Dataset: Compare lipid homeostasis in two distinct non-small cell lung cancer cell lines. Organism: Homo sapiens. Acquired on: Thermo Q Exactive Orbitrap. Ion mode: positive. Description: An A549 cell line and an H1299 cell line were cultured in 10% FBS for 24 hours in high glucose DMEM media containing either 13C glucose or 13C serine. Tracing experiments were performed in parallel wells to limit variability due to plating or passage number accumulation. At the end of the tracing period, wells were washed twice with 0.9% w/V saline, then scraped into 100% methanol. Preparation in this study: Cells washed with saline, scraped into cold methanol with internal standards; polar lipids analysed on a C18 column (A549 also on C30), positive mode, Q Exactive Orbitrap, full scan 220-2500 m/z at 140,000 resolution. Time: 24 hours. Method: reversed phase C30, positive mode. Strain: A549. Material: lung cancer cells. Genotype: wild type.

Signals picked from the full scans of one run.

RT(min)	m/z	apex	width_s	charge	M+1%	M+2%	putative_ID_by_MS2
16.16	639.5813	3.5e6	17	1	45	12
16.19	657.5931	5.1e7	18	1	48	11	C42H77N2O3+
16.19	531.4078	5.3e6	8	1	35	5
16.21	637.6244	2.1e7	19	1	46	10	C40H81N2O3+
16.21	576.4657	2.8e6	9	1	39	8	C32H66NO5S+
16.21	707.5321	2.4e6	21	1	56	-
16.35	715.5592	1.6e6	21	1	62	-
16.39	704.5223	4.1e6	21	1	44	20
16.39	713.5524	1.5e6	21	-	-	-
16.41	714.6514	1.5e6	32	1	49	-
16.42	728.6667	1.8e7	22	1	49	-
16.42	683.6091	1.4e7	25	1	47	-
16.49	855.6534	4.0e6	8	1	46	15
16.49	877.6357	1.9e6	8	1	49	-
16.51	663.6400	5.4e6	19	1	48	-
16.51	730.5390	4.1e6	28	1	43	20
16.51	733.5483	3.6e6	26	1	44	21
16.54	448.2904	1.7e6	203	-	-	-
16.62	689.5593	4.4e6	9	1	44	13
16.65	631.4964	4.3e6	8	1	39	9
16.66	586.4383	3.4e6	8	1	37	9
16.68	628.5294	1.5e6	9	1	43	25	C40H70NO4+
16.71	671.6089	2.1e6	16	1	51	15
16.77	780.5538	3.7e6	10	1	47	-	PC 36:5, C44H78NO8P [M+H]+
16.77	783.5644	2.3e6	11	1	50	-
16.82	715.5822	3.2e6	8	1	40	8
16.82	675.5902	2.8e6	8	1	44	12
16.84	693.6006	6.9e6	8	1	42	11
16.84	652.4492	3.3e6	6	1	43	10
16.84	806.5698	2.6e6	12	1	50	-	PC 38:6, C46H80NO8P [M+H]+
16.84	721.5488	1.7e6	21	1	52	17
16.84	607.3913	1.5e6	6	1	44	11
16.91	1222.8503	3.3e6	7	1	80	39
16.91	1194.8190	3.2e6	7	1	79	38
16.94	586.4383	1.5e6	7	1	38	12
17.01	718.5384	3.2e6	20	1	39	-
17.02	764.5228	1.5e6	9	1	51	28	C43H75NO8P+
17.04	999.8701	1.4e6	8	1	84	26
17.07	756.5531	2.8e6	12	1	50	-
17.08	759.5635	2.6e6	13	-	-	-
